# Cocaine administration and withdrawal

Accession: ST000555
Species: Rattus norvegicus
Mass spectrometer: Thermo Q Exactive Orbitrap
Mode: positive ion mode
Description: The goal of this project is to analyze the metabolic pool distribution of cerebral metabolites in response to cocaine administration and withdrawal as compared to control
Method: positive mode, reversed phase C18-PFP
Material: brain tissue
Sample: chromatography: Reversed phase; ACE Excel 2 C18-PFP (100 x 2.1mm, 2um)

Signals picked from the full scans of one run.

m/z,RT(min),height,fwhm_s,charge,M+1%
381.2,2.70,2.6e4,3,-,-
491.2,2.70,2.5e4,6,-,-
587.9,2.71,9.7e4,2,-,-
771.1,2.71,7.9e4,2,1,18
674.3,2.71,7.6e4,4,-,-
209.1,2.71,6.4e4,3,-,-
529.0,2.71,6.2e4,4,-,-
173.1,2.71,3.6e4,8,-,-
690.2,2.71,3.6e4,3,1,57
213.0,2.71,3.4e4,9,-,-
673.3,2.71,3.3e4,2,-,-
565.6,2.71,3.1e4,3,-,-
273.1,2.71,2.8e4,3,-,-
704.4,2.71,2.7e4,3,-,-
764.3,2.71,2.5e4,2,-,-
301.3,2.71,2.4e4,6,-,-
770.7,2.71,9.5e4,4,-,-
611.8,2.71,4.9e4,3,1,53
423.6,2.71,3.0e4,3,-,-
451.9,2.72,8.2e4,3,1,33
593.4,2.72,6.5e4,1,-,-
705.2,2.72,5.8e4,4,-,-
465.5,2.72,4.7e4,1,-,-
267.2,2.72,4.5e4,2,-,-
611.0,2.72,3.2e4,2,-,-
676.9,2.72,2.6e4,4,-,-
931.4,2.73,7.2e4,3,-,-
231.0,2.73,6.6e4,2,-,-
722.6,2.73,6.2e4,2,-,-
937.6,2.73,5.3e4,5,-,-
343.8,2.73,5.2e4,2,-,-
724.6,2.73,4.3e4,4,-,-
156.2,2.73,4.0e4,2,-,-
797.7,2.73,3.9e4,3,-,-
835.3,2.73,3.7e4,4,-,-
257.4,2.73,3.0e4,3,-,-
233.0,2.73,2.8e4,3,-,-
855.7,2.73,2.5e4,4,-,-
383.7,2.73,2.4e4,2,-,-
348.0,2.73,9.9e4,2,-,-
259.8,2.73,9.3e4,3,-,-
367.8,2.73,8.9e4,3,-,-
350.2,2.73,8.1e4,2,-,-
919.5,2.73,4.9e4,3,-,-
976.3,2.73,3.8e4,3,-,-
243.0,2.73,3.7e4,3,-,-
721.9,2.73,3.5e4,4,-,-
222.2,2.73,3.5e4,8,-,-
466.5,2.73,3.3e4,3,-,-
958.3,2.73,3.1e4,2,-,-
720.6,2.73,2.9e4,6,-,-
262.0,2.73,2.8e4,3,-,-
370.0,2.73,2.6e4,4,-,-
661.8,2.73,2.5e4,4,1,64
350.9,2.74,8.6e4,3,1,39
736.1,2.74,7.3e4,3,-,-
312.8,2.74,5.3e4,3,-,-
990.6,2.74,5.0e4,2,-,-
613.6,2.74,4.1e4,4,-,-
330.9,2.74,3.5e4,2,-,-
679.8,2.74,2.6e4,3,-,-
932.2,2.75,6.1e4,2,-,-
743.6,2.75,5.4e4,2,-,-
437.8,2.75,5.0e4,4,-,-
352.9,2.75,3.3e4,2,-,-
396.9,2.75,2.9e4,3,-,-
939.7,2.75,2.8e4,5,1,91
747.2,2.75,2.4e4,3,-,-
716.2,2.75,8.9e4,2,-,-
573.4,2.75,5.5e4,2,1,48
865.6,2.75,4.3e4,2,1,35
438.1,2.75,4.2e4,4,-,-
692.7,2.75,4.1e4,3,-,-
671.5,2.75,3.6e4,3,-,-
458.5,2.75,3.4e4,2,-,-
460.3,2.75,2.8e4,5,-,-
892.6,2.75,2.8e4,2,-,-
824.6,2.76,5.9e4,2,-,-
457.3,2.76,5.8e4,2,-,-
876.2,2.76,5.7e4,2,-,-
672.3,2.76,4.5e4,3,-,-
554.9,2.76,4.2e4,2,-,-
696.6,2.76,2.9e4,5,-,-
815.5,2.76,2.4e4,2,-,-
712.4,2.76,2.4e4,4,-,-
152.2,2.77,4.3e4,20,-,-
840.5,2.77,2.9e4,5,-,-
561.0,2.77,2.8e4,2,-,-
543.4,2.77,2.8e4,4,1,55
511.7,2.77,2.6e4,5,-,-
396.6,2.77,6.4e4,2,-,-
339.3,2.77,4.1e4,2,-,-
708.9,2.77,3.6e4,3,-,-
672.8,2.77,3.3e4,4,-,-
765.5,2.77,3.2e4,7,-,-
815.1,2.77,3.1e4,4,-,-
349.2,2.77,2.8e4,2,-,-
518.0,2.77,2.7e4,2,-,-
955.3,2.77,2.6e4,3,-,-
373.1,2.78,1.2e5,3,1,26
653.1,2.78,6.4e4,3,-,-
989.7,2.78,3.7e4,4,-,-
497.3,2.78,2.6e4,2,-,-
562.2,2.78,2.5e4,3,-,-
498.0,2.78,2.4e4,3,-,-
238.2,2.79,1.2e5,2,1,21
538.5,2.79,6.6e4,2,-,-
963.9,2.79,5.1e4,3,-,-
240.2,2.79,4.6e4,2,-,-
741.3,2.79,3.3e4,4,-,-
556.1,2.79,3.2e4,2,-,-
334.2,2.79,7.1e4,2,1,21
790.1,2.79,6.5e4,3,-,-
473.2,2.79,6.2e4,3,1,40
429.1,2.79,5.3e4,4,-,-
510.5,2.79,3.9e4,3,-,-
776.1,2.79,2.8e4,3,-,-
537.1,2.79,2.8e4,5,-,-
821.6,2.79,2.7e4,3,-,-
299.2,2.79,2.6e4,2,-,-
794.7,2.79,2.4e4,3,-,-
323.1,2.80,1.1e5,2,1,17
531.3,2.80,5.3e4,2,-,-
659.9,2.80,4.1e4,2,-,-
784.3,2.80,3.4e4,4,-,-
986.0,2.80,2.5e4,1,-,-
486.9,2.80,1.0e5,2,-,-
619.7,2.80,8.9e4,2,-,-
739.8,2.80,8.6e4,4,1,43
714.3,2.80,7.7e4,5,1,54
846.0,2.80,6.1e4,2,-,-
524.9,2.80,3.2e4,2,-,-
725.3,2.80,3.1e4,3,-,-
178.0,2.81,1.2e5,2,-,-
652.3,2.81,1.0e5,4,-,-
161.0,2.81,9.6e4,2,-,-
819.1,2.81,7.4e4,2,-,-
435.4,2.81,5.8e4,4,-,-
533.2,2.81,4.3e4,6,-,-
751.0,2.81,3.0e4,2,-,-
869.1,2.81,2.6e4,3,-,-
684.1,2.81,2.5e4,2,-,-
95.3,2.82,6.9e4,4,-,-
521.9,2.82,6.4e4,4,1,28
371.2,2.82,5.3e4,2,-,-
665.2,2.82,4.5e4,4,-,-
803.1,2.82,3.7e4,2,-,-
600.6,2.82,3.1e4,4,-,-
950.6,2.82,3.1e4,4,-,-
573.0,2.82,3.1e4,3,-,-
512.4,2.82,2.5e4,7,-,-
693.2,2.82,2.5e4,5,-,-
520.8,2.82,2.4e4,4,-,-
393.5,2.83,9.5e4,2,1,41
550.2,2.83,8.8e4,3,1,19
654.9,2.83,6.8e4,2,-,-
430.3,2.83,5.4e4,1,1,20
229.1,2.83,3.7e4,2,-,-
727.4,2.83,3.3e4,2,-,-
574.2,2.83,3.2e4,3,-,-
688.5,2.83,3.2e4,2,1,61
574.9,2.83,3.1e4,6,-,-
983.2,2.83,3.1e4,4,-,-
853.5,2.83,3.0e4,3,-,-
872.6,2.83,2.8e4,3,-,-
499.4,2.83,2.7e4,2,-,-
402.4,2.83,2.6e4,2,-,-
588.6,2.83,2.6e4,4,-,-
983.8,2.83,2.5e4,4,-,-
686.6,2.83,2.4e4,4,-,-
663.1,2.83,2.4e4,4,-,-
971.7,2.83,7.7e4,3,-,-
340.3,2.83,6.5e4,4,-,-
606.1,2.83,6.1e4,6,-,-
171.2,2.83,5.5e4,12,-,-
709.5,2.83,5.1e4,3,-,-
717.3,2.83,3.3e4,8,-,-
531.6,2.83,3.1e4,4,-,-
341.3,2.83,2.6e4,2,-,-
545.6,2.83,2.5e4,5,-,-
528.2,2.83,2.5e4,4,-,-
605.3,2.84,7.0e4,6,-,-
526.7,2.84,5.0e4,5,-,-
104.3,2.84,4.8e4,9,-,-
733.1,2.84,4.3e4,2,-,-
673.2,2.84,3.1e4,3,-,-
698.3,2.84,3.1e4,3,-,-
488.0,2.84,3.1e4,3,-,-
546.1,2.84,3.1e4,3,-,-
301.1,2.84,3.0e4,2,-,-
699.7,2.84,2.9e4,5,-,-
496.2,2.84,2.9e4,2,-,-
719.0,2.84,2.6e4,4,-,-
513.1,2.84,2.6e4,6,-,-
316.3,2.84,2.5e4,2,-,-
509.3,2.85,7.3e4,2,-,-
454.3,2.85,6.8e4,3,-,-
315.2,2.85,4.5e4,2,-,-
237.2,2.85,4.4e4,2,-,-
332.1,2.85,4.2e4,3,-,-
